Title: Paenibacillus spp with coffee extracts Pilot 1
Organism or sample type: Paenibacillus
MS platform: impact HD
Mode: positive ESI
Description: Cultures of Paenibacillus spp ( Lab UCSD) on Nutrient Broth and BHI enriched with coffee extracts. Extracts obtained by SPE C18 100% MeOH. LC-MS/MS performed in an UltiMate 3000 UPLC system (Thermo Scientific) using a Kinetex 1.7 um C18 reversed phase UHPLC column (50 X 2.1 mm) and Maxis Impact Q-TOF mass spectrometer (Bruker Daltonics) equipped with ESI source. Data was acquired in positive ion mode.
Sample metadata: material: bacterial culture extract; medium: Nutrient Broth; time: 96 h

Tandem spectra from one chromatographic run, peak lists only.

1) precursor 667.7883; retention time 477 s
Peak,mass/charge,I(rel)
1,667.7881,100
2,666.1066,1
3,665.3538,1
4,664.4434,1
5,664.1923,1
6,649.7753,1
7,649.4429,2
8,649.1089,6
9,648.7734,12
10,648.4404,22
11,648.1058,24
12,647.7710,1
13,647.4309,1
14,520.2665,1
15,519.2573,2
16,447.2888,1
17,389.2425,1
18,186.9704,1

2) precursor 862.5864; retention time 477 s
Peak,mass/charge,I(rel)
1,862.5845,100
2,859.5959,5
3,859.1005,9
4,858.6055,4
5,843.2346,3
6,833.5637,4
7,833.2300,4
8,814.5474,5
9,814.2188,7
10,813.8813,13
11,813.5510,9
12,804.5412,4
13,804.1979,3
14,799.5469,4
15,799.2081,4
16,798.8738,5
17,157.0936,8
18,99.0436,4

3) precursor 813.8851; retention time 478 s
Peak,mass/charge,I(rel)
1,813.8863,100
2,811.5381,2
3,790.5323,3
4,789.8625,5
5,789.5330,4
6,784.5237,4
7,765.5146,3
8,765.1816,4
9,764.8477,3
10,760.1860,4
11,754.8392,3
12,751.2490,3
13,667.4539,3
14,648.7730,4
15,648.4399,4
16,648.1052,4
17,268.9792,3
18,186.9692,2

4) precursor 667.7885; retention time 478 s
Peak,mass/charge,I(rel)
1,667.7883,100
2,666.1051,1
3,665.3507,1
4,664.4500,1
5,649.4460,2
6,649.1110,4
7,648.7744,10
8,648.4410,17
9,648.1053,21
10,647.7684,1
11,647.4341,1
12,621.4108,1
13,520.2634,1
14,519.2622,2
15,447.2852,1
16,389.2430,1
17,186.9709,1
18,117.0575,1

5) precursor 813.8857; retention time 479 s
Peak,mass/charge,I(rel)
1,813.8837,100
2,811.5145,2
3,794.5402,3
4,794.2056,2
5,793.5336,3
6,790.1985,5
7,789.8636,7
8,789.5303,3
9,784.8607,2
10,765.5167,3
11,765.1846,4
12,764.8528,4
13,760.5105,3
14,760.1794,3
15,755.5065,3
16,648.7834,2
17,648.4385,4
18,648.1031,4

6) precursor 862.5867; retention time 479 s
Peak,mass/charge,I(rel)
1,862.5828,100
2,860.0930,5
3,859.5962,9
4,859.1077,11
5,858.6027,5
6,833.8990,4
7,833.5634,7
8,833.2381,6
9,814.2204,8
10,813.8849,13
11,813.5488,11
12,804.8736,3
13,804.5443,5
14,799.8807,4
15,799.5423,7
16,799.2056,8
17,798.8676,5
18,157.0936,9

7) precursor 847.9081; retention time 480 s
Peak,mass/charge,I(rel)
1,847.9075,100
2,844.5767,4
3,828.5512,4
4,828.2240,4
5,799.8796,4
6,799.5453,4
7,799.2110,9
8,798.8705,6
9,794.5405,3
10,794.2025,3
11,790.1953,3
12,789.8640,4
13,789.5350,4
14,767.5202,2
15,686.4387,9
16,685.4326,13
17,648.4388,3
18,254.9677,3

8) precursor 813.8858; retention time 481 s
Peak,mass/charge,I(rel)
1,813.8851,100
2,810.8569,3
3,794.5383,3
4,790.2040,4
5,789.8691,4
6,789.5278,3
7,784.5247,3
8,765.5193,5
9,765.1891,4
10,764.8506,6
11,760.5128,3
12,760.1758,4
13,751.2493,4
14,731.1605,3
15,668.1148,3
16,667.7783,6
17,667.4504,6
18,648.1010,3

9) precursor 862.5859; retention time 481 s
Peak,mass/charge,I(rel)
1,862.5831,100
2,860.0960,8
3,859.8376,5
4,859.6019,10
5,859.0967,18
6,833.9052,5
7,833.5638,10
8,833.2361,9
9,832.9030,7
10,814.5545,5
11,814.2169,7
12,813.8869,15
13,813.5483,11
14,804.1955,5
15,799.5435,6
16,799.2099,6
17,798.8756,9
18,157.0930,14

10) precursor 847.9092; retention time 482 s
Peak,mass/charge,I(rel)
1,847.9077,100
2,828.5583,3
3,823.5402,2
4,819.2216,3
5,818.8859,2
6,818.5598,3
7,802.5405,2
8,799.5402,5
9,799.2111,8
10,798.8709,3
11,789.8663,3
12,789.5236,3
13,765.5134,2
14,764.8505,2
15,686.4408,6
16,685.4371,13
17,667.7922,4
18,667.4539,3

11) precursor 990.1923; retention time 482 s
Peak,mass/charge,I(rel)
1,990.1926,100
2,988.6837,11
3,962.1726,2
4,961.6689,5
5,961.1736,13
6,960.6689,12
7,953.1561,2
8,945.6368,2
9,945.3189,2
10,931.6285,3
11,931.3011,5
12,930.9627,7
13,930.6313,10
14,930.2970,6
15,881.9233,2
16,865.6036,2
17,865.1005,4
18,864.5969,5

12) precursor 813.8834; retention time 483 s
Peak,mass/charge,I(rel)
1,813.8840,100
2,810.5117,5
3,790.1948,8
4,789.8644,10
5,789.5343,5
6,777.0151,4
7,776.7664,6
8,765.5159,5
9,765.1839,6
10,760.5125,7
11,760.1794,6
12,750.5140,5
13,750.1797,6
14,668.1186,5
15,667.7947,5
16,667.4578,5
17,648.7685,5
18,648.1032,6

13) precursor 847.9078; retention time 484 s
Peak,mass/charge,I(rel)
1,847.9067,100
2,844.5634,3
3,828.5515,3
4,823.8855,3
5,823.5491,4
6,818.8867,3
7,818.5525,4
8,802.2844,3
9,799.8805,4
10,799.5399,6
11,799.2042,8
12,798.8731,10
13,794.5375,5
14,686.4400,6
15,685.4347,18
16,667.7847,3
17,667.4497,3
18,186.9716,3

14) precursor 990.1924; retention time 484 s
Peak,mass/charge,I(rel)
1,990.1918,100
2,988.6848,10
3,964.6529,2
4,961.6771,3
5,961.1699,6
6,960.6701,6
7,952.6593,1
8,931.9709,2
9,931.6271,2
10,931.2969,4
11,930.9623,6
12,930.6275,9
13,930.2952,6
14,882.2615,2
15,881.9281,3
16,881.6033,2
17,865.6039,2
18,864.5990,3

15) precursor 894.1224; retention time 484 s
Peak,mass/charge,I(rel)
1,894.1230,100
2,868.2651,3
3,867.9200,5
4,867.5916,7
5,867.2546,4
6,866.9199,3
7,866.1012,3
8,865.6028,7
9,865.0988,16
10,864.5995,22
11,848.5750,3
12,848.2400,6
13,847.9088,7
14,847.5745,6
15,833.8999,7
16,833.5649,11
17,833.2286,17
18,832.8953,11

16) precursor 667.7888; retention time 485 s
Peak,mass/charge,I(rel)
1,667.7880,100
2,648.7757,1
3,648.4427,2
4,648.1047,2
5,519.2564,1
6,447.2876,1
7,389.2405,1

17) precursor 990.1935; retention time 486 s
Peak,mass/charge,I(rel)
1,990.1930,100
2,988.6786,7
3,964.9848,3
4,964.6578,2
5,964.3146,2
6,961.1735,3
7,960.6735,4
8,938.6498,2
9,935.6493,1
10,931.6343,3
11,931.2961,6
12,930.9663,8
13,930.6316,8
14,930.2925,5
15,882.6004,1
16,881.9351,2
17,865.1064,2
18,847.5685,2

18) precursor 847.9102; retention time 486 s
Peak,mass/charge,I(rel)
1,847.9094,100
2,823.8923,5
3,819.2100,4
4,818.8937,5
5,802.2838,3
6,802.0328,5
7,799.8785,4
8,799.5427,6
9,799.2096,11
10,798.8732,5
11,794.2054,4
12,784.5336,3
13,784.1967,5
14,686.4407,7
15,685.4365,14
16,668.1235,4
17,667.7905,5
18,667.4536,7

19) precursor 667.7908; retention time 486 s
Peak,mass/charge,I(rel)
1,667.7910,100
2,648.4450,1
3,648.1076,1
4,519.2636,1
5,447.2867,1
6,175.1070,1
7,117.0572,1

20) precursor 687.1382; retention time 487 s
Peak,mass/charge,I(rel)
1,687.1379,73
2,685.4395,100
3,668.4589,7
4,668.1256,16
5,667.7903,26
6,667.4550,29

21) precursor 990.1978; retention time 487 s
Peak,mass/charge,I(rel)
1,990.1960,100
2,988.6834,6
3,965.6620,1
4,965.3271,1
5,964.9912,1
6,964.6553,2
7,960.6716,3
8,945.6341,1
9,939.3233,1
10,938.6681,1
11,931.6349,2
12,931.3048,5
13,930.9695,7
14,930.6331,9
15,930.2998,6
16,882.2690,1
17,881.9265,2
18,117.0578,1

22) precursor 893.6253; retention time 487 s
Peak,mass/charge,I(rel)
1,893.6241,100
2,870.1125,2
3,869.6019,2
4,867.9247,4
5,867.5945,7
6,867.2574,8
7,866.9211,4
8,865.1050,2
9,864.6012,3
10,848.2450,3
11,847.9076,4
12,847.5740,4
13,838.5687,2
14,834.2366,2
15,833.9031,5
16,833.5693,8
17,833.2361,10
18,832.9009,8

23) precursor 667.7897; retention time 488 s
Peak,mass/charge,I(rel)
1,667.7893,100
2,519.2635,1
3,447.2855,1
4,389.2412,1
5,117.0570,1

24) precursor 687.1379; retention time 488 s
Peak,mass/charge,I(rel)
1,687.1375,88
2,685.4385,100
3,668.7957,2
4,668.4563,6
5,668.1237,14
6,667.7898,29
7,667.4542,29

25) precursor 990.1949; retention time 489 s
Peak,mass/charge,I(rel)
1,990.1952,100
2,988.6935,3
3,964.9910,3
4,964.6594,3
5,964.3193,2
6,938.6546,2
7,935.6367,1
8,931.6359,3
9,931.2969,4
10,930.9700,5
11,930.6287,8
12,930.2986,5
13,894.6182,1
14,882.2650,1
15,881.9344,1
16,881.6028,2
17,175.1087,1
18,117.0564,2

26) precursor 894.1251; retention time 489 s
Peak,mass/charge,I(rel)
1,894.1247,100
2,869.8530,2
3,868.5928,1
4,868.2607,1
5,867.9348,3
6,867.5945,4
7,867.2510,3
8,866.9243,2
9,865.0983,2
10,864.5994,1
11,848.2364,2
12,847.9064,2
13,838.2282,1
14,833.8972,4
15,833.5712,6
16,833.2333,12
17,832.8973,9
18,157.0946,2

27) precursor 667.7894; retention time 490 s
Peak,mass/charge,I(rel)
1,667.7889,100
2,519.2596,1
3,505.3322,1
4,447.2882,1
5,409.2594,1
6,389.2421,1
7,117.0570,1

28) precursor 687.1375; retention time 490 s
Peak,mass/charge,I(rel)
1,687.1365,60
2,685.4370,100
3,668.4587,4
4,668.1234,8
5,667.7892,16
6,667.4540,18

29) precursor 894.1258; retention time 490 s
Peak,mass/charge,I(rel)
1,894.1244,100
2,869.6013,1
3,868.2570,2
4,867.9225,3
5,867.5893,4
6,867.2540,3
7,866.9208,2
8,848.2442,1
9,847.9122,1
10,847.5726,2
11,834.2334,1
12,833.9019,4
13,833.5671,5
14,833.2340,10
15,832.8958,6
16,667.7945,1
17,667.4541,1
18,157.0939,2

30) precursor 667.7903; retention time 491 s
Peak,mass/charge,I(rel)
1,667.7897,100
2,467.3022,1
3,447.2887,1
4,438.2829,1
5,389.2445,1

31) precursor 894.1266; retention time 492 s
Peak,mass/charge,I(rel)
1,894.1260,100
2,869.8566,1
3,868.5825,1
4,868.2553,1
5,867.9221,3
6,867.5958,4
7,867.2606,3
8,866.9243,2
9,838.5724,1
10,838.2343,1
11,834.2399,1
12,833.9041,3
13,833.5677,5
14,833.2361,8
15,832.8962,5
16,667.7887,1
17,215.1416,1
18,157.0942,1

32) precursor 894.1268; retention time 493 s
Peak,mass/charge,I(rel)
1,894.1259,100
2,891.9368,1
3,868.2636,2
4,867.9232,3
5,867.5912,4
6,867.2621,3
7,866.9226,2
8,838.5740,1
9,838.2441,1
10,837.9018,1
11,834.2413,1
12,833.9083,2
13,833.5712,3
14,833.2360,6
15,832.9007,5
16,667.7944,1
17,667.4542,1
18,157.0942,1

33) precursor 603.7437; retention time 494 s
Peak,mass/charge,I(rel)
1,603.7412,100
2,601.5621,3
3,601.5342,2
4,601.4671,2
5,589.3860,2
6,521.2563,2
7,520.2635,13
8,519.2581,35
9,518.9797,1
10,473.3656,2
11,268.9847,4
12,254.9642,2
13,196.9687,2
14,186.9703,3
15,172.9529,3
16,104.9559,2

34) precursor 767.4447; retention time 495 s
Peak,mass/charge,I(rel)
1,765.8594,4
2,765.7623,9
3,765.5148,12
4,765.1898,13
5,764.8526,11
6,764.5161,4
7,764.1788,2
8,706.8240,2
9,706.4903,2
10,706.1497,3
11,687.4501,11
12,687.1362,6
13,686.8014,6
14,686.4412,46
15,685.4388,100
16,667.4532,3
17,104.9563,2
18,102.0911,8

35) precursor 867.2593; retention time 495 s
Peak,mass/charge,I(rel)
1,867.2576,100
2,865.6034,10
3,865.1022,6
4,864.6048,7
5,863.5777,3
6,827.7972,3
7,818.8971,6
8,818.5563,9
9,818.2232,4
10,813.5396,3
11,809.8915,2
12,809.5377,3
13,809.2215,5
14,808.8889,3
15,784.5350,3
16,687.4656,3
17,686.8044,2
18,685.4472,5

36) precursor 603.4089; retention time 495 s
Peak,mass/charge,I(rel)
1,603.4067,100
2,601.5625,4
3,601.4833,2
4,601.3763,2
5,600.4106,2
6,600.0804,2
7,589.7315,2
8,521.2620,2
9,520.2640,13
10,519.2577,36
11,268.9834,4
12,196.9692,2
13,186.9710,6
14,176.0395,2
15,172.9538,2
16,157.0939,2
17,104.9551,4
18,99.0403,2

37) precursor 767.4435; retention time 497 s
Peak,mass/charge,I(rel)
1,765.8552,3
2,765.7607,8
3,765.5168,10
4,765.1874,11
5,764.8521,8
6,764.5151,3
7,764.1815,2
8,729.4922,2
9,706.8190,2
10,706.4843,3
11,706.1448,3
12,687.4450,14
13,687.1367,5
14,686.8054,4
15,686.4410,48
16,685.4375,100
17,102.0911,6

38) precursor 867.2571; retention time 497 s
Peak,mass/charge,I(rel)
1,867.2565,100
2,865.6105,15
3,865.1047,6
4,864.6015,9
5,864.3146,3
6,864.0698,3
7,838.2341,5
8,837.9064,3
9,819.2194,6
10,818.8836,3
11,818.5509,5
12,818.2153,8
13,809.2165,4
14,754.7653,3
15,687.1390,6
16,686.8035,5
17,686.4423,3
18,685.4382,6

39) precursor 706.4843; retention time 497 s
Peak,mass/charge,I(rel)
1,706.4836,100
2,704.2144,5
3,703.9682,9
4,703.7168,9
5,703.4631,5
6,687.8047,12
7,687.4683,23
8,687.1342,42
9,686.8000,48
10,686.4634,6
11,686.1287,5
12,664.4573,7
13,663.4531,19
14,608.3963,8
15,607.3912,25
16,552.3298,5
17,551.3257,19
18,495.2629,10

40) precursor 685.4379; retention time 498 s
Peak,mass/charge,I(rel)
1,685.4372,100
2,667.4501,1

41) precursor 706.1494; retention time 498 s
Peak,mass/charge,I(rel)
1,706.1498,100
2,703.9678,7
3,703.7209,5
4,702.8179,7
5,702.4790,8
6,687.8034,11
7,687.4718,27
8,687.1358,37
9,686.8024,45
10,686.4622,4
11,686.1292,6
12,664.4575,8
13,663.4538,23
14,608.3983,8
15,607.3907,18
16,552.3286,5
17,551.3268,13
18,495.2648,7

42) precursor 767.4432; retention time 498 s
Peak,mass/charge,I(rel)
1,765.8560,4
2,765.7612,6
3,765.5146,10
4,765.1874,9
5,764.8488,9
6,764.1799,2
7,706.8219,4
8,706.4839,5
9,706.1503,3
10,688.4459,2
11,687.4477,13
12,687.1356,6
13,686.8012,5
14,686.4405,46
15,685.4373,100
16,102.0916,6

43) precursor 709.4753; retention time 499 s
Peak,mass/charge,I(rel)
1,707.4848,15
2,707.1531,28
3,706.8180,62
4,706.4839,100
5,706.1486,71
6,705.8148,9
7,688.1425,5
8,687.8021,16
9,687.4715,35
10,687.1360,50
11,686.8018,50
12,686.4625,5
13,686.1322,6
14,664.4577,5
15,663.4543,14
16,607.3916,15
17,551.3254,11
18,495.2614,8

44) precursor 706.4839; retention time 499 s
Peak,mass/charge,I(rel)
1,706.4839,100
2,704.2203,4
3,703.9657,4
4,703.7218,4
5,703.4625,3
6,687.8026,8
7,687.4710,24
8,687.1353,41
9,686.8021,44
10,686.4668,3
11,686.1251,5
12,664.4581,6
13,663.4555,17
14,608.3936,6
15,607.3903,16
16,552.3316,4
17,551.3259,13
18,495.2610,10

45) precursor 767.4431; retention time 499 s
Peak,mass/charge,I(rel)
1,765.8571,4
2,765.7602,5
3,765.5171,8
4,765.1870,7
5,764.8516,7
6,706.8188,4
7,706.4827,5
8,706.1498,3
9,687.4429,12
10,687.1371,5
11,686.8017,5
12,686.4394,44
13,685.4359,100
14,102.0914,5

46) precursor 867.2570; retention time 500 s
Peak,mass/charge,I(rel)
1,867.2553,100
2,865.6073,20
3,865.0934,5
4,864.5997,7
5,864.3115,6
6,864.0472,4
7,837.5711,4
8,827.7982,4
9,819.2224,4
10,818.8922,4
11,818.5547,9
12,818.2212,6
13,687.4615,4
14,687.1328,7
15,686.7996,5
16,686.4436,6
17,685.4399,13
18,532.6875,4

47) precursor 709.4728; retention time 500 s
Peak,mass/charge,I(rel)
1,707.8206,4
2,707.4843,13
3,707.2123,5
4,707.1523,32
5,706.8178,66
6,706.4828,100
7,706.1483,80
8,705.8090,7
9,688.1400,6
10,687.8030,14
11,687.4714,31
12,687.1362,49
13,686.8019,47
14,664.4550,5
15,663.4550,13
16,607.3891,15
17,551.3268,11
18,495.2613,7

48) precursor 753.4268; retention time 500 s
Peak,mass/charge,I(rel)
1,751.5117,3
2,751.1788,5
3,750.8450,10
4,750.5101,19
5,750.1753,10
6,706.8187,3
7,706.4816,5
8,706.1483,4
9,701.8099,2
10,701.4773,3
11,688.4484,2
12,687.4452,12
13,687.1314,4
14,686.8005,3
15,686.4399,45
16,685.4371,100
17,88.0731,7

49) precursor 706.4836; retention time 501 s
Peak,mass/charge,I(rel)
1,706.4832,100
2,704.8076,2
3,704.2158,2
4,703.9686,2
5,688.1377,2
6,687.8046,7
7,687.4688,18
8,687.1359,26
9,686.8002,33
10,686.4644,2
11,664.4571,6
12,663.4532,11
13,608.3915,5
14,607.3909,11
15,552.3298,4
16,551.3252,12
17,496.2609,2
18,495.2629,6

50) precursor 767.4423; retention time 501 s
Peak,mass/charge,I(rel)
1,765.8549,2
2,765.7583,2
3,765.5201,6
4,765.1850,8
5,764.8480,4
6,706.8151,3
7,706.4836,5
8,706.1447,4
9,687.4429,11
10,687.1361,5
11,686.8039,4
12,686.4397,43
13,685.4358,100
14,102.0911,6

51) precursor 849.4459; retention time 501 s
Peak,mass/charge,I(rel)
1,687.4423,13
2,686.4399,45
3,685.4366,100
4,186.9692,3
5,104.9555,3

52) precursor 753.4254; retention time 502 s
Peak,mass/charge,I(rel)
1,751.1774,4
2,750.8410,10
3,750.5098,14
4,750.1757,11
5,706.4863,5
6,706.1483,5
7,688.4435,2
8,687.4444,15
9,687.1341,3
10,686.4393,45
11,685.4366,100
12,88.0726,4

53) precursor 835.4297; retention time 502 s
Peak,mass/charge,I(rel)
1,833.8972,3
2,833.5696,4
3,833.2333,7
4,832.8996,4
5,688.4491,2
6,687.4457,10
7,686.4406,41
8,685.4365,100
9,175.0083,3

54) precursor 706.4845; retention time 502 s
Peak,mass/charge,I(rel)
1,706.4839,100
2,704.8081,1
3,703.7138,1
4,702.8091,2
5,688.1423,3
6,687.8004,7
7,687.4723,14
8,687.1380,27
9,686.8007,30
10,686.4677,1
11,664.4578,4
12,663.4548,12
13,608.3940,4
14,607.3904,12
15,552.3309,4
16,551.3276,9
17,496.2606,2
18,495.2595,5

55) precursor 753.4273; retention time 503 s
Peak,mass/charge,I(rel)
1,751.5076,4
2,751.1858,3
3,750.8480,9
4,750.5123,17
5,750.1786,10
6,749.8337,2
7,706.8198,5
8,706.4818,4
9,706.1516,5
10,687.4466,11
11,687.1342,3
12,686.8021,4
13,686.4415,44
14,685.4381,100
15,88.0730,5

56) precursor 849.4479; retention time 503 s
Peak,mass/charge,I(rel)
1,687.4455,10
2,686.4399,43
3,685.4384,100
4,186.9707,3
5,104.9561,4

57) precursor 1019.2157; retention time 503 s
Peak,mass/charge,I(rel)
1,1019.2151,100
2,1017.6937,3
3,1016.2460,1
4,964.9857,2
5,964.6443,2
6,964.3300,2
7,958.6696,1
8,958.3376,2
9,935.3030,1
10,901.6098,2
11,901.2837,1
12,900.9471,2
13,737.4994,1
14,686.4436,1
15,685.4434,2
16,233.1551,1
17,175.1096,2
18,117.0592,2

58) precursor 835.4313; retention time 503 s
Peak,mass/charge,I(rel)
1,833.5683,4
2,833.2341,5
3,832.8962,3
4,687.4464,11
5,686.4412,39
6,685.4365,100
7,176.0401,2
8,175.0077,2

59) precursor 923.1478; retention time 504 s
Peak,mass/charge,I(rel)
1,923.1466,100
2,921.6316,4
3,921.2974,6
4,920.9629,8
5,920.6316,13
6,920.2968,7
7,919.9810,3
8,919.6445,4
9,919.3118,5
10,901.9547,2
11,901.6147,8
12,901.2781,7
13,900.9427,6
14,867.9205,2
15,867.5927,4
16,867.2587,5
17,866.9244,4
18,685.4342,4

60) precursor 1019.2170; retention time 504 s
Peak,mass/charge,I(rel)
1,1019.2164,100
2,1017.7014,3
3,964.9819,2
4,964.3098,2
5,958.3390,1
6,957.9971,1
7,935.3065,2
8,934.9756,2
9,923.6368,2
10,923.1589,1
11,901.6094,1
12,901.2840,2
13,687.1390,2
14,685.4361,2
15,186.9709,2
16,175.1059,2
17,157.0934,2
18,117.0548,2

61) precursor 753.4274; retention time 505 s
Peak,mass/charge,I(rel)
1,751.1827,4
2,750.8481,12
3,750.5128,20
4,750.1761,13
5,706.8221,5
6,706.4875,6
7,706.1494,6
8,687.4475,12
9,687.1365,3
10,686.7963,3
11,686.4409,44
12,685.4382,100
13,88.0739,3

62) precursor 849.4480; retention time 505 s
Peak,mass/charge,I(rel)
1,847.9117,3
2,688.4472,3
3,687.4449,9
4,686.4431,43
5,685.4389,100
6,186.9700,3
7,104.9555,3

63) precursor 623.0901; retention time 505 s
Peak,mass/charge,I(rel)
1,623.0899,100
2,621.4208,3
3,620.4459,2
4,620.4138,2
5,609.0785,2
6,539.9999,6
7,477.9970,2
8,371.2340,1
9,268.9781,2
10,186.9680,2
11,157.0948,3

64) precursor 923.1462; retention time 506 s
Peak,mass/charge,I(rel)
1,923.1466,100
2,921.6315,5
3,921.3012,6
4,920.9597,11
5,920.6292,12
6,920.2952,13
7,919.9855,2
8,919.6450,4
9,919.3018,3
10,901.9515,2
11,901.6171,5
12,901.2830,6
13,900.9382,4
14,867.5925,4
15,867.2601,6
16,866.9203,3
17,685.4377,3
18,157.0947,4

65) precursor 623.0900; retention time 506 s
Peak,mass/charge,I(rel)
1,623.0879,100
2,621.4203,4
3,540.0029,5
4,487.3153,2
5,476.0001,2
6,393.9597,2
7,228.9650,2
8,186.9711,2
9,157.0919,3

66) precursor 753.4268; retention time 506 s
Peak,mass/charge,I(rel)
1,751.5104,3
2,751.1782,4
3,750.8459,12
4,750.5117,18
5,750.1731,13
6,749.8439,3
7,725.4948,2
8,707.4746,2
9,707.1496,2
10,706.8240,5
11,706.4832,11
12,706.1470,8
13,687.4473,10
14,687.1367,5
15,686.8024,3
16,686.4424,42
17,685.4389,100
18,88.0729,6

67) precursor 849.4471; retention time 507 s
Peak,mass/charge,I(rel)
1,847.5759,2
2,788.8688,2
3,703.4474,3
4,688.4472,2
5,687.4431,11
6,687.1388,2
7,686.8024,3
8,686.4417,42
9,685.4366,100
10,186.9714,3
11,104.9564,4

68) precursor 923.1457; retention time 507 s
Peak,mass/charge,I(rel)
1,923.1445,100
2,921.6262,5
3,921.2897,5
4,920.9608,14
5,920.6268,17
6,920.2916,11
7,919.9675,3
8,919.6360,4
9,919.3044,3
10,901.9494,3
11,901.6153,5
12,901.2790,6
13,900.9439,4
14,867.5898,3
15,867.2481,3
16,866.9205,3
17,685.4346,3
18,157.0925,3

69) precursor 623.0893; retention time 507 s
Peak,mass/charge,I(rel)
1,623.0872,100
2,621.4135,3
3,619.7607,1
4,619.4229,2
5,558.0137,2
6,539.9995,4
7,476.0005,2
8,415.9707,1
9,295.1745,1
10,196.9671,1
11,186.9696,4
12,176.0414,2
13,157.0918,2
14,115.0408,1
15,104.9570,2

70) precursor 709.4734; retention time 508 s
Peak,mass/charge,I(rel)
1,707.8212,4
2,707.7234,3
3,707.4833,16
4,707.2212,5
5,707.1525,30
6,706.9707,3
7,706.8180,65
8,706.4833,100
9,706.1485,78
10,705.8124,8
11,687.8052,5
12,687.4707,13
13,687.1360,19
14,686.8008,18
15,663.4536,5
16,607.3884,4
17,551.3283,4
18,495.2618,2

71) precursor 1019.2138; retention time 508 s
Peak,mass/charge,I(rel)
1,1019.2155,100
2,1017.7003,3
3,969.0047,2
4,958.0024,2
5,954.9773,2
6,954.6459,1
7,935.9644,1
8,935.6317,2
9,935.2993,3
10,934.9849,1
11,922.6365,2
12,901.9464,2
13,901.6179,2
14,901.2878,2
15,887.2635,1
16,853.2535,1
17,685.4410,2
18,186.0996,2

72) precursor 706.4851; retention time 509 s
Peak,mass/charge,I(rel)
1,706.4843,100
2,688.1371,1
3,687.8103,3
4,687.4709,7
5,687.1364,13
6,686.8016,11
7,664.4598,1
8,663.4556,4
9,608.3953,1
10,607.3896,4
11,552.3354,1
12,551.3265,3
13,496.3266,1
14,495.2635,1
15,438.2801,1
16,409.2589,1
17,186.0988,1
18,117.0577,1

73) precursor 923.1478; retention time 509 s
Peak,mass/charge,I(rel)
1,923.1470,100
2,921.6266,5
3,921.2952,11
4,920.9622,16
5,920.6309,22
6,920.2957,17
7,919.9830,3
8,919.6408,4
9,919.3103,4
10,902.2908,3
11,901.9524,3
12,901.6165,6
13,901.2874,7
14,900.9511,3
15,871.9251,3
16,871.5870,3
17,867.5887,3
18,157.0938,4

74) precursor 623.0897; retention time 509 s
Peak,mass/charge,I(rel)
1,623.0900,100
2,621.4191,5
3,620.4376,2
4,609.0601,2
5,558.0156,2
6,540.0017,10
7,477.9917,2
8,429.2725,2
9,415.9720,2
10,393.9610,2
11,186.9703,3
12,172.9528,2
13,157.0951,2
